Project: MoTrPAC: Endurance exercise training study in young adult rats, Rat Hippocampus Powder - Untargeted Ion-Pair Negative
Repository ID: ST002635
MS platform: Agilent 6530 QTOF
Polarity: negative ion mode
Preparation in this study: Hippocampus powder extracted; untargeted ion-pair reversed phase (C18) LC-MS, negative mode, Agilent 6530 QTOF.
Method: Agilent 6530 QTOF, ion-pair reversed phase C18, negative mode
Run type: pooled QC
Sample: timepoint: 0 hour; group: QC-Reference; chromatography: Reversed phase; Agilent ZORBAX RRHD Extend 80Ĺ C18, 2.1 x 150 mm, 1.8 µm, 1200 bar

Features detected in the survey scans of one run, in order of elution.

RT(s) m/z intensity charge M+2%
544 737.029 1.0e3 - -
545 736.024 1.1e3 - -
545 739.024 1.1e3 - -
545 731.104 1.1e3 - -
545 928.217 1.0e3 1 -
546 667.065 2.9e3 1 58
546 671.075 1.9e3 1 49
546 950.191 1.6e3 2 -
546 978.978 1.2e3 - -
546 972.179 1.1e3 - -
546 939.201 1.1e3 2 -
547 817.163 2.5e3 1 23
547 1166.272 1.7e3 1 -
547 1002.172 1.6e3 - -
547 847.048 1.4e3 - -
547 661.128 1.3e3 - -
547 431.033 1.1e3 - -
547 763.070 1.0e3 - -
548 576.106 3.2e3 1 -
548 1188.257 1.9e3 1 60
548 826.109 1.7e3 - -
548 741.088 1.2e3 - -
548 839.146 1.1e3 - -
549 847.042 1.7e3 - -
549 716.177 1.2e3 - -
550 59.015 1.8e3 - -
551 117.019 1.8e3 - -
551 625.159 1.1e3 - -
553 823.185 1.1e3 - -
554 799.089 2.4e3 - -
554 821.072 2.1e3 - -
554 733.119 1.9e3 - -
554 844.163 1.8e3 1 -
555 862.152 4.4e3 1 18
555 736.094 2.8e3 1 -
555 947.131 1.8e3 1 -
555 840.174 1.8e3 - -
555 884.134 1.5e3 1 -
555 969.114 1.2e3 - -
555 730.078 1.1e3 - -
556 822.181 1.5e3 - -
557 124.984 2.0e3 - -
557 536.069 2.0e3 - -
557 132.923 1.3e3 - -
558 141.016 1.6e3 - -
558 283.264 1.1e3 - -
559 698.119 2.1e3 - -
561 883.240 1.7e3 - -
562 669.033 4.1e3 1 -
562 756.987 2.3e3 1 -
562 1191.034 1.2e3 - -
562 693.990 1.1e3 - -
562 926.940 1.1e3 - -
562 934.089 1.1e3 - -
562 1177.195 1.1e3 - -
563 1197.050 3.8e3 1 -
563 622.068 1.7e3 - -
563 685.002 1.3e3 - -
564 663.015 2.0e3 - -
564 665.989 1.7e3 - -
564 912.555 1.3e3 - -
564 841.962 1.3e3 - -
564 797.241 1.1e3 - -
565 707.016 3.6e3 1 -
565 704.042 3.1e3 1 -
565 922.075 2.5e3 2 -
565 706.000 2.2e3 - -
565 933.066 2.0e3 - -
565 727.980 1.6e3 - -
565 930.058 1.3e3 - -
565 729.000 1.2e3 - -
566 924.265 2.4e3 - -
566 839.287 2.4e3 1 -
566 732.041 1.8e3 - -
566 953.580 1.7e3 2 -
566 943.088 1.6e3 - -
566 644.028 1.4e3 - -
566 975.119 1.2e3 - -
566 670.545 1.2e3 - -
566 808.030 1.1e3 - -
566 997.101 1.1e3 1 -
567 882.988 2.9e3 - -
567 726.029 2.0e3 - -
567 967.966 1.8e3 - -
567 735.017 1.6e3 - -
568 791.992 1.3e3 1 -
568 825.086 1.1e3 - -
568 976.067 1.0e3 - -
569 535.038 3.3e3 1 -
573 982.011 1.1e3 - -
577 771.172 1.1e3 - -
578 749.189 2.0e3 1 26
578 736.360 1.1e3 - -
579 387.027 1.5e3 - -
579 876.256 1.3e3 1 -
580 665.024 3.4e3 1 -
580 1139.120 2.4e3 1 -
580 1161.100 2.1e3 1 -
580 750.002 2.1e3 1 -
580 834.979 1.7e3 - -
580 1117.135 1.6e3 - -
580 662.050 1.4e3 - -
581 788.070 1.8e3 - -
581 1183.083 1.4e3 - -
581 810.051 1.1e3 - -
582 590.089 1.5e3 - -
583 160.044 1.5e3 - -
583 245.021 1.4e3 - -
583 115.040 1.2e3 - -
584 402.997 2.2e3 - -
586 137.038 3.5e3 - -
587 59.015 4.7e3 - -
587 827.045 1.7e3 1 -
587 375.224 1.1e3 - -
588 862.018 3.0e3 1 -
588 764.051 2.5e3 - -
589 840.036 4.8e3 1 -
589 369.276 2.9e3 1 -
589 620.020 1.8e3 - -
589 884.000 1.4e3 1 -
590 96.960 3.5e3 - -
590 119.036 2.1e3 - -
590 959.985 1.5e3 1 -
591 904.015 1.7e3 - -
591 882.032 1.1e3 - -
592 784.066 3.8e3 1 -
592 144.991 1.1e3 - -
593 762.084 1.4e3 1 -
593 806.048 1.3e3 - -
594 686.100 4.9e3 1 -
594 771.080 1.2e3 - -
595 1113.127 1.9e3 1 -
595 545.975 1.6e3 1 -
595 523.989 1.4e3 - -
595 1091.147 1.2e3 - -
595 973.002 1.1e3 - -
596 897.015 3.6e3 - -
596 572.080 3.4e3 - -
596 530.008 2.2e3 1 -
596 918.998 1.8e3 1 -
596 702.938 1.3e3 - -
597 532.982 3.3e3 1 -
597 448.005 3.3e3 - -
597 617.960 2.5e3 - -
597 441.038 1.1e3 - -
599 640.031 1.2e3 - -
601 674.084 1.1e3 - -
605 684.140 2.0e3 1 -
607 493.107 1.3e3 - -
607 326.193 1.2e3 - -
609 387.026 1.9e3 - -
609 463.012 1.9e3 - -
610 832.571 3.9e3 1 20
611 856.571 1.0e3 - -
612 141.017 1.6e3 - -
612 124.984 1.6e3 - -
613 836.549 2.0e3 - -
615 161.913 1.5e3 - -
616 883.547 1.3e3 - -
616 880.570 1.2e3 1 -
617 469.028 1.5e3 - -
617 859.547 1.1e3 - -
618 132.924 1.3e3 - -
619 143.991 1.6e3 - -
621 835.546 4.2e3 - -
622 443.251 1.1e3 - -
627 486.080 1.8e3 - -
628 464.098 4.2e3 1 -
633 597.093 1.5e3 - -
634 512.115 4.3e3 - -
634 877.261 4.1e3 1 -
634 1166.360 3.8e3 1 -
634 591.143 3.5e3 1 -
634 1053.169 3.5e3 - -
634 770.021 3.4e3 1 14
634 431.114 2.8e3 - -
634 1138.145 2.0e3 - -
634 673.145 2.0e3 - -
634 1163.382 1.7e3 1 -
634 503.124 1.6e3 - -
634 585.129 1.6e3 - -
634 959.265 1.4e3 1 -
634 817.242 1.3e3 - -
634 735.240 1.2e3 - -
634 877.195 1.2e3 - -
634 962.238 1.1e3 - -
635 685.045 4.7e3 1 13
635 968.190 3.3e3 1 30
635 880.240 2.5e3 1 -
635 594.118 2.1e3 - -
635 855.000 2.0e3 - -
635 676.123 1.5e3 - -
635 939.976 1.4e3 - -
635 530.040 1.3e3 - -
635 497.179 1.3e3 - -
635 871.246 1.1e3 - -
635 965.214 1.0e3 - -
636 231.943 1.5e3 - -
636 475.197 1.4e3 - -
636 820.218 1.2e3 - -
